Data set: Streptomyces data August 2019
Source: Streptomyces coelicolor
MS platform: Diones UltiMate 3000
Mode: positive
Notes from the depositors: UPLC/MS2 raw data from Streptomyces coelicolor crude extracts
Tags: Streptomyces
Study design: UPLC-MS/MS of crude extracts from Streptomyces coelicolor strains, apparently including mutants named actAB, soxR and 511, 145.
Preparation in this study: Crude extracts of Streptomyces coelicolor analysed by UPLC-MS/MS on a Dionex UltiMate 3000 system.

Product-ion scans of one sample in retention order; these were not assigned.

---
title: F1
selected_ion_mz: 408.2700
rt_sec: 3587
mass_to_charge: [408.265, 376.239, 161.071, 240.114, 390.255, 393.244, 208.167]
RelativeIntensity: [999, 447, 154, 75, 70, 22, 18]

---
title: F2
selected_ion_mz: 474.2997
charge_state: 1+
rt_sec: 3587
mass_to_charge: [474.297, 204.113, 262.119, 260.102, 261.111, 244.107, 274.247, 409.654, 169.203, 57.973]
RelativeIntensity: [999, 644, 406, 193, 137, 97, 29, 27, 27, 26]

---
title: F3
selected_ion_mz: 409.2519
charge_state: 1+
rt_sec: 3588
mass_to_charge: [409.249, 391.238, 377.234, 381.254, 335.177, 161.071, 349.225, 359.210, 206.190, 322.698, 234.187, 138.047, 303.286, 76.992]
RelativeIntensity: [999, 227, 162, 160, 37, 34, 29, 25, 23, 21, 21, 19, 19, 18]

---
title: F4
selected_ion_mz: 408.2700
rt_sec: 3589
mass_to_charge: [408.265, 376.238, 161.071, 390.254, 240.113, 393.241]
RelativeIntensity: [999, 503, 122, 78, 62, 25]

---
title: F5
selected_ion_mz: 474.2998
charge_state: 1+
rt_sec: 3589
mass_to_charge: [474.297, 204.113, 262.118, 260.104, 261.111, 244.109, 230.093, 231.101, 388.661, 59.007]
RelativeIntensity: [999, 615, 440, 225, 107, 46, 33, 30, 29, 25]

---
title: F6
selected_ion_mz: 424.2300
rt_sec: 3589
mass_to_charge: [406.249, 392.234, 191.083, 379.239, 189.067, 177.067, 353.225, 380.276, 316.190]
RelativeIntensity: [999, 587, 217, 216, 175, 81, 52, 51, 42]

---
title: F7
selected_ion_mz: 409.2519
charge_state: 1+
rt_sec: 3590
mass_to_charge: [409.248, 391.238, 381.255, 377.229, 206.189, 335.175, 363.241, 359.212, 349.222, 161.070, 147.055, 345.052, 256.207, 284.201]
RelativeIntensity: [999, 257, 168, 142, 39, 38, 31, 30, 26, 24, 24, 23, 19, 19]

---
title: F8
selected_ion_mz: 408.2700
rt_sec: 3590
mass_to_charge: [408.265, 376.238, 161.071, 240.114, 390.256, 393.243]
RelativeIntensity: [999, 438, 133, 62, 29, 24]

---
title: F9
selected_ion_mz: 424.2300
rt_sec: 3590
mass_to_charge: [406.250, 392.234, 177.066, 191.082, 189.066, 379.239, 407.235, 353.220, 391.225, 381.219]
RelativeIntensity: [999, 511, 205, 180, 176, 173, 156, 63, 50, 47]

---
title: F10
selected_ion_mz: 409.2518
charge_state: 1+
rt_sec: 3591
mass_to_charge: [409.249, 391.237, 377.224, 381.255, 206.190, 359.212, 335.175, 161.070, 176.070, 334.167, 363.246, 273.153, 399.373, 235.838]
RelativeIntensity: [999, 277, 156, 133, 72, 57, 41, 32, 28, 20, 20, 19, 19, 18]

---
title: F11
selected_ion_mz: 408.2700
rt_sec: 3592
mass_to_charge: [408.265, 376.238, 161.071, 390.254, 240.114, 393.240]
RelativeIntensity: [999, 482, 161, 71, 41, 23]

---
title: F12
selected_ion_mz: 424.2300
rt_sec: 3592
mass_to_charge: [406.249, 392.233, 191.083, 177.067, 189.067, 379.238, 175.051, 407.234, 337.226, 353.223, 380.282]
RelativeIntensity: [999, 464, 177, 161, 153, 82, 70, 70, 59, 42, 40]

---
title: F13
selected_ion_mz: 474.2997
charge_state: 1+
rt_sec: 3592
mass_to_charge: [474.297, 204.113, 262.119, 260.103, 261.112, 244.109, 186.104, 210.023, 69.944, 68.026, 54.900]
RelativeIntensity: [999, 532, 383, 204, 127, 40, 33, 28, 23, 23, 22]

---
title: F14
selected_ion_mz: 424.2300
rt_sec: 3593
mass_to_charge: [406.250, 392.232, 189.066, 379.237, 177.067, 191.083, 175.050, 353.222, 407.236, 375.210, 381.216, 164.066, 396.961, 163.051]
RelativeIntensity: [999, 636, 262, 211, 201, 165, 83, 77, 68, 51, 51, 47, 46, 42]

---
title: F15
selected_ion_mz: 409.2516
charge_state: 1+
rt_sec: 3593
mass_to_charge: [409.249, 391.238, 377.221, 381.251, 206.189, 335.174, 392.224, 284.199, 284.020, 349.226, 147.056, 321.370, 50.032]
RelativeIntensity: [999, 246, 161, 105, 73, 34, 32, 23, 23, 22, 19, 19, 17]

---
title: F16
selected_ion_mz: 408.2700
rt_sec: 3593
mass_to_charge: [408.265, 376.238, 161.071, 240.113, 390.254]
RelativeIntensity: [999, 445, 123, 95, 19]

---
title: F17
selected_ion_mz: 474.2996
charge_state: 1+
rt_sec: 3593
mass_to_charge: [474.298, 204.113, 262.119, 260.103, 261.111, 244.108, 202.774, 166.905, 190.178]
RelativeIntensity: [999, 560, 385, 260, 69, 67, 32, 32, 28]

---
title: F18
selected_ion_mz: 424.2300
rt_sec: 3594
mass_to_charge: [406.250, 392.232, 353.220, 379.236, 189.065, 177.065, 191.081, 337.225, 407.230, 381.215, 175.049, 350.185, 380.271, 163.051]
RelativeIntensity: [999, 586, 172, 171, 161, 154, 147, 72, 62, 56, 55, 47, 46, 42]

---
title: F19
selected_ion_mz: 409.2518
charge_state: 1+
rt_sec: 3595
mass_to_charge: [409.249, 391.237, 377.227, 381.252, 161.071, 206.189, 335.173, 345.053, 349.225, 360.220, 147.055, 234.184, 271.254, 369.328]
RelativeIntensity: [999, 212, 161, 160, 38, 31, 30, 30, 29, 27, 27, 26, 22, 22]

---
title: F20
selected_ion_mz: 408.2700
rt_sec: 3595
mass_to_charge: [408.265, 376.238, 161.071, 240.114, 390.254, 393.244]
RelativeIntensity: [999, 434, 155, 88, 28, 18]

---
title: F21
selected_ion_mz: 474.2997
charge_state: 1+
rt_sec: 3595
mass_to_charge: [474.297, 204.113, 262.118, 260.102, 261.112, 244.107, 206.093, 175.086, 99.903, 210.916, 53.011]
RelativeIntensity: [999, 650, 429, 266, 70, 48, 41, 40, 32, 32, 28]

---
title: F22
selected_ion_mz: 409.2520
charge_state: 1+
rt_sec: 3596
mass_to_charge: [409.249, 391.237, 377.230, 381.257, 206.191, 161.070, 345.049, 335.173, 349.226, 170.044, 380.703, 147.055, 392.224, 176.071]
RelativeIntensity: [999, 236, 191, 127, 68, 39, 32, 30, 28, 27, 24, 22, 21, 21]

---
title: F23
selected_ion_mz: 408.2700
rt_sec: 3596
mass_to_charge: [408.266, 376.238, 161.071, 240.114, 390.256, 393.241, 259.285]
RelativeIntensity: [999, 406, 134, 86, 74, 37, 17]

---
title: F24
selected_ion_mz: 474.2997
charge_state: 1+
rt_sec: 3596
mass_to_charge: [474.298, 204.113, 262.119, 260.104, 261.111, 425.243, 244.110, 178.996, 70.027, 96.042, 56.963]
RelativeIntensity: [999, 663, 433, 155, 78, 42, 40, 39, 34, 33, 30]

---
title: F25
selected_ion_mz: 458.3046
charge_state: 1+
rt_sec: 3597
mass_to_charge: [458.302, 206.092, 177.066, 397.250, 440.296, 204.077, 215.083, 187.088, 408.229, 201.067, 309.217, 256.264, 102.893, 74.879]
RelativeIntensity: [999, 313, 178, 173, 90, 59, 48, 46, 41, 37, 30, 29, 24, 23]

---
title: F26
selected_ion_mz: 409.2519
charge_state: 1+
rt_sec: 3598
mass_to_charge: [409.249, 391.237, 381.255, 377.233, 206.190, 392.221, 345.052, 359.211, 335.175, 170.044, 349.223, 147.055, 338.110, 179.032]
RelativeIntensity: [999, 204, 136, 136, 38, 36, 32, 31, 29, 28, 28, 21, 20, 19]

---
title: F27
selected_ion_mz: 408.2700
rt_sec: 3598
mass_to_charge: [408.265, 376.238, 161.071, 240.114, 390.255, 393.242, 279.137, 104.061, 101.884, 64.966]
RelativeIntensity: [999, 350, 154, 70, 35, 26, 18, 16, 16, 14]

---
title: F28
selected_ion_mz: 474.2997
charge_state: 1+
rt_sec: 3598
mass_to_charge: [474.297, 204.113, 262.119, 260.103, 244.108, 261.111, 274.179, 387.702, 269.999, 73.086]
RelativeIntensity: [999, 717, 411, 138, 67, 65, 40, 39, 36, 29]

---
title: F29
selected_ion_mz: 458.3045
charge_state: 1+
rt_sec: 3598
mass_to_charge: [458.303, 206.092, 397.250, 177.066, 214.073, 201.066, 204.077, 187.087, 215.082, 408.228, 183.077, 409.212, 309.219, 161.070]
RelativeIntensity: [999, 396, 188, 134, 54, 53, 47, 45, 41, 38, 37, 31, 30, 29]

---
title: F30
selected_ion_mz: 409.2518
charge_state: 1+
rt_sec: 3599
mass_to_charge: [409.249, 391.237, 377.227, 381.254, 206.190, 359.210, 363.241, 349.228, 348.252, 279.001, 179.887, 134.992, 111.886, 51.979]
RelativeIntensity: [999, 217, 146, 128, 59, 44, 25, 21, 20, 19, 18, 18, 17, 14]

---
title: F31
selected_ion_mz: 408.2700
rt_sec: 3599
mass_to_charge: [408.265, 376.238, 161.071, 240.113, 390.254, 393.241, 351.055, 97.933, 247.026]
RelativeIntensity: [999, 374, 151, 36, 31, 27, 17, 16, 16]

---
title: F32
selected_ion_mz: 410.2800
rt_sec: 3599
mass_to_charge: [410.283, 393.217, 392.275, 343.204, 378.229, 238.099]
RelativeIntensity: [999, 305, 125, 66, 21, 15]

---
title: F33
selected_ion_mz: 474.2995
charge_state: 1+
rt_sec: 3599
mass_to_charge: [474.297, 204.113, 262.118, 261.112, 260.104, 186.103, 355.199, 329.342, 158.190, 191.044, 92.874]
RelativeIntensity: [999, 543, 326, 168, 155, 45, 32, 32, 31, 27, 25]

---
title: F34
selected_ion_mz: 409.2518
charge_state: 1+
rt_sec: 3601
mass_to_charge: [409.249, 391.238, 381.254, 377.235, 206.191, 349.228, 359.211, 231.764, 55.007, 363.244, 176.073, 63.034]
RelativeIntensity: [999, 190, 168, 108, 84, 40, 32, 24, 22, 22, 22, 18]

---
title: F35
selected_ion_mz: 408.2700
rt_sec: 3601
mass_to_charge: [408.265, 376.238, 161.071, 240.114, 390.257, 393.239, 241.262, 95.878, 166.808]
RelativeIntensity: [999, 310, 125, 80, 26, 20, 15, 14, 13]

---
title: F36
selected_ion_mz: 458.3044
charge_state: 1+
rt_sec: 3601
mass_to_charge: [458.303, 206.092, 397.251, 177.067, 201.066, 214.074, 204.077, 187.088, 183.077, 309.216, 440.251, 410.278, 409.216, 334.249]
RelativeIntensity: [999, 293, 149, 114, 74, 46, 38, 34, 32, 31, 30, 26, 23, 23]

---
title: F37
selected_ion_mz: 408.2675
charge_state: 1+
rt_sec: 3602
mass_to_charge: [408.265, 376.238, 161.071, 390.255, 240.114, 393.241, 178.825, 214.039]
RelativeIntensity: [999, 246, 144, 74, 63, 18, 15, 15]

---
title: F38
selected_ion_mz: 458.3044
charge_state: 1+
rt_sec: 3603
mass_to_charge: [458.302, 206.093, 397.247, 214.075, 177.067, 201.066, 440.294, 187.087, 408.233, 204.077, 366.228, 309.219, 161.071, 379.240]
RelativeIntensity: [999, 411, 141, 108, 91, 45, 42, 39, 33, 31, 31, 26, 23, 23]

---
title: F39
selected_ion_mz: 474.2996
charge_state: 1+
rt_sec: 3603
mass_to_charge: [474.297, 204.114, 262.119, 260.103, 261.111, 244.108, 232.109, 139.051, 77.083, 54.063]
RelativeIntensity: [999, 612, 530, 200, 94, 61, 53, 46, 35, 33]

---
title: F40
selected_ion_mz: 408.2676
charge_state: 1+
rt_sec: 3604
mass_to_charge: [408.265, 376.238, 161.071, 240.114, 390.253, 268.110, 256.083, 79.074, 77.056]
RelativeIntensity: [999, 284, 130, 60, 56, 16, 16, 13, 13]

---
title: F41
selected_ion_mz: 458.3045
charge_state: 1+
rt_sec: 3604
mass_to_charge: [458.302, 206.092, 397.250, 177.066, 426.241, 161.071, 214.074, 201.066, 408.229, 187.087, 440.296, 309.217, 247.169, 380.232]
RelativeIntensity: [999, 326, 166, 89, 45, 44, 38, 37, 36, 33, 32, 30, 30, 25]

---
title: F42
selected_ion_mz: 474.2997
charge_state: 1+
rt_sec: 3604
mass_to_charge: [474.298, 204.113, 262.119, 260.103, 261.111, 381.833, 213.811, 75.080, 109.077]
RelativeIntensity: [999, 628, 319, 214, 118, 39, 38, 33, 32]

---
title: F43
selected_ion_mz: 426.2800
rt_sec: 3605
mass_to_charge: [318.206, 219.077, 408.265, 426.276, 175.087, 394.248, 177.066, 92.050, 303.207, 161.071, 208.207, 191.180, 302.212, 234.186]
RelativeIntensity: [999, 908, 768, 726, 396, 348, 321, 295, 262, 215, 189, 153, 130, 125]

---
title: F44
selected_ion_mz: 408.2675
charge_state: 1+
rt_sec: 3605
mass_to_charge: [408.265, 376.238, 161.071, 240.114, 390.255, 393.240, 290.952, 379.142, 154.169, 71.056]
RelativeIntensity: [999, 263, 150, 75, 30, 23, 18, 16, 14, 13]

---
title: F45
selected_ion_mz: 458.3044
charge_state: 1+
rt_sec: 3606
mass_to_charge: [458.303, 206.093, 397.248, 177.067, 214.074, 201.067, 440.294, 408.231, 187.087, 306.207, 133.131, 257.117, 384.290, 215.082]
RelativeIntensity: [999, 322, 168, 97, 93, 80, 37, 32, 31, 27, 26, 24, 24, 23]

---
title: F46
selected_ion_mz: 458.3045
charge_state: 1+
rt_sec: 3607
mass_to_charge: [458.302, 206.092, 397.247, 214.074, 440.292, 177.067, 366.224, 201.067, 187.087, 380.232, 131.003, 237.301, 61.023, 270.956]
RelativeIntensity: [999, 332, 178, 102, 71, 67, 37, 34, 34, 31, 21, 20, 18, 17]

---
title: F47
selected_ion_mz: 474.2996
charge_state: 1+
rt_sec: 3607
mass_to_charge: [474.299, 204.113, 262.117, 260.104, 261.111, 279.780, 413.886, 384.772, 329.075, 110.123]
RelativeIntensity: [999, 490, 421, 114, 86, 55, 55, 49, 46, 45]

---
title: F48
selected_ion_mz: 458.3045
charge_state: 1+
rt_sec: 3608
mass_to_charge: [458.303, 206.093, 397.249, 214.074, 177.067, 187.087, 440.294, 215.081, 408.230, 161.071, 339.731, 204.076, 366.223, 201.067]
RelativeIntensity: [999, 344, 148, 109, 102, 39, 31, 27, 26, 26, 24, 24, 23, 21]

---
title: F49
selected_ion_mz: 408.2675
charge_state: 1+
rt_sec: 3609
mass_to_charge: [408.265, 376.238, 161.071, 390.256, 240.114, 405.084, 338.889, 156.142, 176.798]
RelativeIntensity: [999, 155, 111, 53, 23, 14, 14, 14, 13]

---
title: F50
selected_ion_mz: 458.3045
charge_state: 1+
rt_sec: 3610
mass_to_charge: [458.303, 206.093, 397.249, 214.075, 440.292, 177.067, 187.087, 366.223, 410.285, 215.081, 201.067, 306.207, 161.071, 200.775]
RelativeIntensity: [999, 374, 237, 86, 68, 64, 39, 34, 34, 31, 30, 30, 25, 21]

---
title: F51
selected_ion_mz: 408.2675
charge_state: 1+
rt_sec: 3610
mass_to_charge: [408.266, 376.240, 161.071, 240.114, 390.256, 67.000, 393.240, 88.860]
RelativeIntensity: [999, 155, 118, 65, 64, 22, 22, 17]

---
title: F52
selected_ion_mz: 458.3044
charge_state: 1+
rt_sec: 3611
mass_to_charge: [458.303, 206.093, 397.250, 214.074, 177.066, 440.297, 187.087, 410.281, 257.118, 366.227, 306.207, 203.998, 239.238, 64.945]
RelativeIntensity: [999, 364, 185, 75, 71, 58, 35, 27, 20, 19, 18, 18, 18, 15]

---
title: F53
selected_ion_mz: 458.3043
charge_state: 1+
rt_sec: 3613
mass_to_charge: [458.303, 206.093, 397.248, 214.074, 440.293, 177.067, 187.087, 215.083, 161.071, 257.116, 366.224, 379.240, 199.051, 158.051]
RelativeIntensity: [999, 328, 194, 66, 36, 36, 34, 33, 32, 25, 22, 21, 20, 16]

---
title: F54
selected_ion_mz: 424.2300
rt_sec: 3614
mass_to_charge: [406.250, 392.233, 189.065, 191.081, 379.236, 353.222, 177.066, 337.226, 407.234, 175.050, 163.050, 381.215]
RelativeIntensity: [999, 501, 175, 165, 158, 149, 113, 110, 110, 106, 50, 46]

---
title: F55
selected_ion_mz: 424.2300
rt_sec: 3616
mass_to_charge: [406.249, 392.233, 189.066, 379.234, 191.080, 177.065, 407.229, 353.219, 175.050, 257.126, 337.221]
RelativeIntensity: [999, 516, 227, 192, 173, 145, 145, 131, 45, 40, 40]

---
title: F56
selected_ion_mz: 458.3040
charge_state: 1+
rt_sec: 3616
mass_to_charge: [458.303, 206.092, 397.249, 187.087, 214.075, 440.295, 306.208, 177.067, 215.082, 410.286, 257.117, 303.840, 224.200, 220.106]
RelativeIntensity: [999, 266, 189, 77, 69, 39, 34, 26, 23, 22, 20, 19, 18, 17]

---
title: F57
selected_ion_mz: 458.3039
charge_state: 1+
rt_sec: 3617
mass_to_charge: [458.303, 206.093, 397.248, 214.075, 187.087, 177.065, 215.083, 440.295, 306.206, 199.052, 266.909]
RelativeIntensity: [999, 340, 222, 106, 74, 52, 41, 33, 29, 25, 18]

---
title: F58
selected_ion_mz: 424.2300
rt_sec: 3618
mass_to_charge: [406.249, 392.233, 407.233, 177.066, 191.082, 379.239, 189.066]
RelativeIntensity: [999, 539, 153, 151, 136, 135, 122]

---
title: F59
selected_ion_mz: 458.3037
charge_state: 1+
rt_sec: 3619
mass_to_charge: [458.303, 206.093, 397.249, 440.291, 214.074, 215.082, 187.088, 257.116, 177.067, 366.224, 426.209, 161.071, 189.060]
RelativeIntensity: [999, 348, 189, 89, 71, 63, 63, 33, 29, 22, 19, 17, 17]

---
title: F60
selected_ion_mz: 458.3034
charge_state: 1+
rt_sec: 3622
mass_to_charge: [458.302, 206.093, 397.249, 187.087, 440.291, 214.074, 177.066, 380.230, 257.116, 369.255, 392.681, 199.050, 188.877, 410.276]
RelativeIntensity: [999, 296, 249, 106, 96, 74, 31, 26, 24, 23, 21, 20, 20, 20]

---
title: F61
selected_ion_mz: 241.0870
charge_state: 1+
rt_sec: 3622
mass_to_charge: [163.039, 105.034, 241.086, 197.096]
RelativeIntensity: [999, 719, 274, 57]

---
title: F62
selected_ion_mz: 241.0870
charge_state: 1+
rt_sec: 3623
mass_to_charge: [163.039, 105.034, 241.086]
RelativeIntensity: [999, 742, 302]

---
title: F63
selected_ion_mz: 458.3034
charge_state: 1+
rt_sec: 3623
mass_to_charge: [458.302, 206.093, 397.249, 440.292, 214.075, 187.087, 161.071, 215.082, 306.208, 410.279, 257.116, 177.066, 218.082, 384.273]
RelativeIntensity: [999, 336, 226, 104, 86, 73, 45, 40, 39, 33, 27, 21, 20, 20]

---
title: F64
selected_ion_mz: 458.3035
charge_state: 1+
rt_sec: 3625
mass_to_charge: [458.302, 206.093, 397.248, 214.074, 306.207, 440.294, 187.087, 177.066, 215.083, 161.072, 199.050, 369.256, 452.162, 226.892]
RelativeIntensity: [999, 319, 220, 105, 66, 38, 34, 28, 23, 21, 19, 19, 18, 17]

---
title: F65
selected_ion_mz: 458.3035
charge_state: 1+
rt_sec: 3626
mass_to_charge: [458.302, 206.093, 397.248, 214.073, 187.087, 161.071, 410.283, 215.082, 379.240, 306.207, 177.067, 257.115, 366.223, 95.086]
RelativeIntensity: [999, 286, 220, 122, 90, 58, 35, 34, 27, 25, 24, 20, 19, 18]

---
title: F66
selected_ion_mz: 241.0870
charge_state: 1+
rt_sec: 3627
mass_to_charge: [163.039, 105.034, 241.086, 197.096]
RelativeIntensity: [999, 778, 345, 45]

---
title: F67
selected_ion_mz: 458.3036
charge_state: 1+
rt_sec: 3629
mass_to_charge: [458.302, 206.093, 397.249, 214.074, 440.292, 187.087, 276.196, 215.081, 366.227, 257.117, 369.250, 376.815, 199.050, 313.778]
RelativeIntensity: [999, 299, 180, 121, 84, 63, 62, 33, 33, 26, 21, 21, 20, 16]

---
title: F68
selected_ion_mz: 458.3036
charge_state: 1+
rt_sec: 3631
mass_to_charge: [458.302, 206.093, 397.250, 214.074, 187.087, 440.292, 306.208, 215.081, 276.196, 177.065, 379.241, 161.072, 182.844]
RelativeIntensity: [999, 237, 208, 78, 68, 65, 64, 26, 24, 23, 22, 22, 17]

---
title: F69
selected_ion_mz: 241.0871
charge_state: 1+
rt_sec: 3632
mass_to_charge: [163.039, 105.034, 241.086, 197.096]
RelativeIntensity: [999, 736, 300, 47]

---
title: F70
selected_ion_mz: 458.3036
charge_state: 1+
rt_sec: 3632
mass_to_charge: [458.302, 206.093, 397.248, 214.074, 440.291, 276.196, 215.082, 187.088, 161.071, 306.207, 380.232, 377.891]
RelativeIntensity: [999, 261, 199, 92, 75, 73, 37, 36, 29, 24, 20, 19]

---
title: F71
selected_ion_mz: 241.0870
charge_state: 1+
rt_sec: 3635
mass_to_charge: [163.039, 105.034, 241.086, 197.096]
RelativeIntensity: [999, 849, 332, 54]

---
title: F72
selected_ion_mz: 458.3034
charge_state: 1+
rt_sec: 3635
mass_to_charge: [458.302, 206.093, 397.248, 214.074, 366.226, 187.087, 215.083, 379.235, 276.198, 440.298, 257.118, 306.206, 440.246, 199.049]
RelativeIntensity: [999, 312, 191, 87, 47, 45, 37, 28, 27, 25, 25, 25, 24, 24]

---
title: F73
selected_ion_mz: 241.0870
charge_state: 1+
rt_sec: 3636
mass_to_charge: [163.039, 105.034, 241.086, 197.096]
RelativeIntensity: [999, 786, 381, 47]

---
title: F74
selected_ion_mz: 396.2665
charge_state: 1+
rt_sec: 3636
mass_to_charge: [396.265, 364.238, 382.251, 272.201, 379.238, 304.228, 347.212]
RelativeIntensity: [999, 747, 193, 163, 100, 33, 32]

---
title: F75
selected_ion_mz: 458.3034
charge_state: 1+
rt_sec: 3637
mass_to_charge: [458.302, 206.093, 397.249, 214.074, 276.196, 440.296, 215.082, 167.082, 187.087, 232.205, 360.186, 141.946, 106.929, 65.957]
RelativeIntensity: [999, 241, 190, 98, 42, 40, 36, 34, 31, 27, 22, 19, 17, 16]

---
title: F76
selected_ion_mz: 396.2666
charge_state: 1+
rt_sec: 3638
mass_to_charge: [396.265, 364.238, 272.201, 382.249, 347.213, 379.237, 304.229, 297.195]
RelativeIntensity: [999, 733, 205, 169, 89, 70, 68, 32]

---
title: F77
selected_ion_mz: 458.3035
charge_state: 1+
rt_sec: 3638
mass_to_charge: [458.302, 206.092, 397.249, 214.074, 187.087, 276.197, 167.082, 408.230, 161.072, 440.296, 215.081, 306.205, 133.142, 215.977]
RelativeIntensity: [999, 304, 212, 92, 77, 75, 51, 41, 39, 34, 29, 25, 25, 24]

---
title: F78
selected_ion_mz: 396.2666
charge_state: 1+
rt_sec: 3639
mass_to_charge: [396.265, 364.238, 382.248, 272.201, 347.213, 379.238, 304.228, 177.066]
RelativeIntensity: [999, 847, 207, 195, 83, 83, 65, 35]

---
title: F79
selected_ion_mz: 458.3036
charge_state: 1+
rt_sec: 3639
mass_to_charge: [458.303, 206.093, 397.248, 276.197, 214.074, 167.081, 187.087, 257.116, 215.082, 440.293, 366.227, 408.230, 306.205, 389.071]
RelativeIntensity: [999, 356, 198, 113, 95, 49, 46, 43, 40, 39, 36, 35, 32, 25]

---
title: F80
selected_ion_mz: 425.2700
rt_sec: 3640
mass_to_charge: [407.253, 393.238, 380.243, 408.238, 192.085, 191.082, 189.067, 177.066, 392.230, 292.677, 404.795, 108.133, 358.651]
RelativeIntensity: [999, 418, 201, 189, 93, 90, 79, 73, 55, 50, 48, 48, 44]

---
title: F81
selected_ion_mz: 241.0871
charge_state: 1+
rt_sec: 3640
mass_to_charge: [163.039, 105.034, 241.086, 197.096]
RelativeIntensity: [999, 787, 325, 48]

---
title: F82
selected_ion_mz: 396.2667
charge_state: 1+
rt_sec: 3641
mass_to_charge: [396.265, 364.238, 272.201, 382.247, 347.211, 379.237, 304.227]
RelativeIntensity: [999, 872, 238, 198, 112, 86, 58]

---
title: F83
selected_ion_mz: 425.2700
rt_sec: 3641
mass_to_charge: [425.264, 407.252, 393.237, 380.241, 408.236, 177.066, 191.081, 189.066, 192.086, 380.040]
RelativeIntensity: [999, 925, 379, 259, 185, 156, 143, 66, 42, 37]

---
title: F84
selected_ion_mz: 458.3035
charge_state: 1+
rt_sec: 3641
mass_to_charge: [458.303, 206.093, 397.249, 276.197, 214.074, 167.082, 187.087, 408.231, 440.294, 366.226, 215.082, 93.914, 93.085]
RelativeIntensity: [999, 245, 221, 100, 95, 83, 49, 48, 37, 36, 35, 23, 21]

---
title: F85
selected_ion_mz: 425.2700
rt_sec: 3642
mass_to_charge: [407.252, 393.236, 380.241, 408.236, 177.066, 191.082, 192.085, 189.066, 209.924]
RelativeIntensity: [999, 386, 276, 216, 140, 86, 82, 64, 44]

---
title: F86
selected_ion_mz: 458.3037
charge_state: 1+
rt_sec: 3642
mass_to_charge: [458.302, 206.092, 397.247, 167.082, 276.196, 214.073, 187.087, 366.224, 215.082, 257.117, 392.013, 232.205, 338.230, 106.971]
RelativeIntensity: [999, 272, 219, 102, 97, 71, 41, 40, 37, 30, 28, 28, 24, 24]

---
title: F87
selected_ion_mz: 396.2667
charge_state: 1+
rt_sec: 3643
mass_to_charge: [396.265, 364.238, 272.201, 382.248, 379.238, 347.212, 177.066]
RelativeIntensity: [999, 788, 250, 195, 84, 72, 35]

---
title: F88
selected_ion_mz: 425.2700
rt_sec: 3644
mass_to_charge: [407.251, 393.237, 380.242, 177.066, 408.235, 191.082, 189.065, 178.071, 192.085]
RelativeIntensity: [999, 350, 277, 134, 98, 67, 62, 56, 46]

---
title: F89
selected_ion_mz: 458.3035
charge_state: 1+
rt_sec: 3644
mass_to_charge: [458.302, 206.092, 397.247, 276.196, 167.082, 214.074, 187.087, 409.217, 215.082, 161.071, 380.236, 257.116, 183.076, 72.925]
RelativeIntensity: [999, 302, 237, 175, 119, 53, 48, 45, 42, 38, 35, 33, 28, 26]

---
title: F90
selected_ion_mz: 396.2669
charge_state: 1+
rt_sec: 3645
mass_to_charge: [396.264, 364.238, 382.250, 272.201, 347.211, 304.227, 379.237, 177.066]
RelativeIntensity: [999, 838, 215, 194, 82, 80, 61, 35]

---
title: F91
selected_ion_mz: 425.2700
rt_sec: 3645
mass_to_charge: [407.252, 393.236, 408.236, 380.242, 191.082, 177.065, 192.086, 189.065, 190.070]
RelativeIntensity: [999, 356, 205, 190, 119, 97, 76, 54, 44]
